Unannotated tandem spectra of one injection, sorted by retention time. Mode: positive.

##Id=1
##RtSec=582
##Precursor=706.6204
#m/z, Abundance
369.352, 1000
706.612, 616
367.335, 202
689.582, 95
385.345, 91
321.246, 62
303.231, 55
629.531, 54
149.136, 47
161.134, 44
646.586, 35
259.248, 32
671.563, 25
665.591, 25
671.591, 25
591.567, 24
179.175, 24
243.209, 23

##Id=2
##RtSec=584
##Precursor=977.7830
#m/z, Abundance
892.707, 1000
102.128, 380
919.727, 313
877.654, 296
895.724, 219
892.670, 219
821.642, 191
847.644, 174
832.655, 173
917.674, 171
772.653, 167
895.635, 149
895.755, 149
647.509, 102
960.819, 93
917.714, 91
912.444, 91
895.677, 90

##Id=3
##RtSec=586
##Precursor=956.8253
#m/z, Abundance
956.816, 1000
874.695, 431
898.696, 56
871.670, 55
88.113, 54
873.682, 19
898.659, 17
921.770, 14
659.557, 12
635.492, 12
896.670, 10
871.730, 10
898.724, 9
798.666, 8
939.756, 8
896.686, 8
798.635, 8
798.681, 8

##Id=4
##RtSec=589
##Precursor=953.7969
#m/z, Abundance
953.811, 1000
102.129, 137
846.532, 66
795.615, 55
853.655, 55
907.723, 50
871.678, 48
868.713, 47
808.649, 36
924.709, 30
766.588, 27
682.512, 24
797.649, 22
924.668, 21
936.727, 18
864.556, 17
103.135, 17
767.582, 16

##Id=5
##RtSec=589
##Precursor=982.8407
#m/z, Abundance
900.707, 1000
982.835, 925
897.693, 302
924.709, 239
965.733, 169
88.115, 85
824.704, 40
824.671, 39
923.672, 36
899.721, 32
899.679, 26
355.070, 26
291.230, 24
938.723, 19
965.787, 17
950.738, 17
845.541, 17
430.097, 16

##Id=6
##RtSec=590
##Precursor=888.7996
#m/z, Abundance
888.793, 1000
88.114, 314
601.518, 245
575.501, 69
603.530, 25
577.523, 21
573.488, 20
871.733, 19
589.480, 10
591.494, 10
551.510, 5

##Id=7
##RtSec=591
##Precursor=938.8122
#m/z, Abundance
938.806, 1000
88.114, 153
627.531, 121
603.534, 54
921.747, 41
625.514, 32
601.519, 27
549.483, 22
623.504, 18
577.523, 14
575.503, 10
339.288, 9
900.666, 8
577.506, 6
639.482, 6
665.514, 6
615.496, 6
629.559, 5

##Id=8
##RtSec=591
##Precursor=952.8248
#m/z, Abundance
952.824, 1000
102.129, 191
845.549, 38
935.731, 23
621.294, 19
101.108, 12
935.682, 12
824.658, 12
88.114, 12
60.084, 9
875.600, 9
571.459, 9
867.686, 7
623.517, 7
622.482, 7
100.112, 7
671.498, 6
917.801, 6

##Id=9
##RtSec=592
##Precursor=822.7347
#m/z, Abundance
822.732, 1000
524.464, 118
523.461, 96
549.474, 85
577.502, 74
548.468, 72
522.453, 69
576.497, 66
525.467, 55
550.478, 52
575.490, 45
551.481, 44
578.509, 41
547.463, 39
805.705, 37
579.510, 36
521.442, 31
604.522, 27

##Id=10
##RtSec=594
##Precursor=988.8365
#m/z, Abundance
88.113, 1000
971.657, 463
907.515, 317
893.479, 184
824.672, 176
850.703, 149
599.500, 138
971.822, 128
953.595, 126
971.907, 96
849.681, 90
599.512, 75
599.526, 75
667.523, 53
161.130, 52
102.129, 52
116.143, 44
715.537, 41

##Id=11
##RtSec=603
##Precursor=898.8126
#m/z, Abundance
881.747, 1000
601.510, 857
600.505, 662
599.496, 601
603.524, 575
602.521, 490
598.490, 372
863.734, 118
625.508, 116
597.486, 108
575.494, 105
576.506, 101
577.509, 91
627.524, 78
574.489, 70
624.506, 70
626.520, 69
895.903, 41

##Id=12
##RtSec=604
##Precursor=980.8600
#m/z, Abundance
980.857, 1000
102.128, 240
963.731, 95
356.068, 14
430.092, 14
291.231, 13
429.092, 10
281.051, 9
655.483, 8
60.084, 8
101.106, 7
945.763, 7
503.116, 6
415.027, 5
100.113, 5

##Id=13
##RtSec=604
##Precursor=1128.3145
#m/z, Abundance
1128.315, 1000
355.070, 116
429.090, 104
281.052, 43
503.110, 42
1111.287, 36
221.083, 34
341.016, 25
295.106, 14
369.120, 13
651.153, 10
400.988, 9
147.066, 7
489.054, 6
415.022, 6
267.000, 5

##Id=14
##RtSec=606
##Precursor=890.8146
#m/z, Abundance
890.809, 1000
88.114, 442
577.517, 273
575.502, 70
603.533, 43
873.749, 35
617.511, 14
579.530, 8
887.966, 6
605.547, 5

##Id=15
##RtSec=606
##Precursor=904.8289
#m/z, Abundance
904.826, 1000
102.129, 392
887.712, 22
74.098, 15
577.528, 10
60.084, 9
575.513, 6
600.495, 5
648.623, 5

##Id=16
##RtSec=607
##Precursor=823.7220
#m/z, Abundance
549.475, 1000
550.481, 832
525.475, 714
578.509, 678
577.507, 596
526.478, 593
524.473, 504
548.473, 468
551.493, 333
576.505, 296
552.496, 251
523.464, 190
580.520, 142
547.469, 125
579.531, 108
522.457, 103
806.709, 94
553.511, 93

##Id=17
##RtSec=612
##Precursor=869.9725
#m/z, Abundance
782.554, 1000
89.121, 872
88.112, 755
587.594, 722
580.536, 574
578.512, 573
554.526, 561
524.497, 546
589.598, 434
573.469, 428
588.590, 289
553.480, 280
123.114, 198
264.255, 194
578.540, 143

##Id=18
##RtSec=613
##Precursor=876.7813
#m/z, Abundance
876.780, 1000
578.512, 144
577.507, 119
579.516, 118
859.755, 117
602.511, 103
603.514, 95
576.501, 75
601.504, 73
580.528, 41
575.493, 35
581.534, 23
600.508, 23
604.530, 13
574.486, 12
841.740, 12
605.533, 9
858.747, 8

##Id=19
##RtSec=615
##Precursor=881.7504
#m/z, Abundance
881.751, 1000
102.129, 108
625.516, 35
863.746, 24
599.502, 20
103.132, 15
575.504, 11
549.486, 10
577.519, 10
601.521, 8
603.528, 8
551.489, 6

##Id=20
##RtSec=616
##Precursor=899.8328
#m/z, Abundance
882.759, 1000
602.520, 750
626.521, 724
600.505, 639
576.505, 598
578.520, 557
604.536, 400
601.517, 398
575.502, 365
625.517, 335
577.517, 329
599.502, 328
603.533, 198
550.490, 149
864.749, 141
628.535, 135
598.490, 105
549.486, 99

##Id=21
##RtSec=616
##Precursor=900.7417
#m/z, Abundance
883.763, 1000
578.521, 660
577.511, 639
579.524, 631
627.524, 593
601.510, 566
603.525, 538
626.521, 453
602.521, 416
576.505, 413
600.505, 392
605.539, 227
604.537, 217
599.499, 172
575.500, 163
865.752, 128
625.515, 117
550.489, 93

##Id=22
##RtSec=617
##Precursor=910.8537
#m/z, Abundance
563.500, 1000
589.518, 690
893.755, 381
892.843, 308
828.709, 267
623.504, 208
637.516, 176
565.517, 166
630.617, 147
611.502, 138
613.517, 135
625.517, 127
651.533, 103
591.533, 93
313.255, 74
287.236, 54
264.267, 47
612.603, 46

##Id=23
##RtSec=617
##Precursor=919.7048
#m/z, Abundance
88.114, 1000
919.706, 460
89.117, 107
604.534, 38
916.913, 19
603.531, 17
575.502, 14
576.505, 13

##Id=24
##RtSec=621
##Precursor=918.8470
#m/z, Abundance
613.890, 1000
918.845, 607
614.894, 596
88.114, 159
612.884, 81
615.896, 32

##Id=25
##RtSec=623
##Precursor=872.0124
#m/z, Abundance
599.496, 1000
575.504, 949
577.512, 920
264.270, 903
574.487, 841
854.727, 671
598.502, 640
576.510, 613
615.633, 570
573.492, 520
574.516, 490
588.603, 433
601.513, 423
601.538, 407
265.269, 405
784.572, 375
854.757, 373
237.239, 354

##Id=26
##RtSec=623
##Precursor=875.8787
#m/z, Abundance
602.520, 1000
576.504, 860
578.519, 828
601.516, 649
575.501, 624
577.516, 606
858.759, 444
604.534, 142
263.237, 76
840.750, 72
603.536, 56
872.992, 47
313.274, 42
265.253, 36
552.506, 34
264.241, 34
339.290, 30
574.491, 29

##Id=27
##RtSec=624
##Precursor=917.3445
#m/z, Abundance
917.342, 1000
612.883, 860
613.890, 580
611.878, 106
614.892, 70
914.412, 9

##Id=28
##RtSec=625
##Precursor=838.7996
#m/z, Abundance
565.508, 1000
564.506, 871
538.488, 552
539.492, 545
579.523, 504
578.520, 425
552.504, 265
553.507, 242
563.500, 239
537.484, 192
551.495, 172
550.488, 109
577.516, 88
593.540, 77
566.519, 72
567.523, 61
592.532, 47
549.483, 32

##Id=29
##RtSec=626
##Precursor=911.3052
#m/z, Abundance
911.302, 1000
607.852, 187
608.857, 177
905.759, 152
606.849, 144
609.863, 116
610.874, 100
611.879, 38
613.893, 32
625.521, 15
611.851, 12
612.883, 10
908.380, 9
612.869, 7
612.896, 7
589.521, 7
282.053, 7
810.594, 6

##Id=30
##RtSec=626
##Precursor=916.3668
#m/z, Abundance
611.877, 1000
612.883, 972
613.888, 373
610.872, 98
614.888, 44

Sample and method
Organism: Homo sapiens
Study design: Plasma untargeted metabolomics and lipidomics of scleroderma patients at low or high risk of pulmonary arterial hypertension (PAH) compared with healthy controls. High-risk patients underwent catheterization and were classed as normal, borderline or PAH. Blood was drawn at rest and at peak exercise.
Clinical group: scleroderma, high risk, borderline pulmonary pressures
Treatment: peak exercise
Material: plasma
Method: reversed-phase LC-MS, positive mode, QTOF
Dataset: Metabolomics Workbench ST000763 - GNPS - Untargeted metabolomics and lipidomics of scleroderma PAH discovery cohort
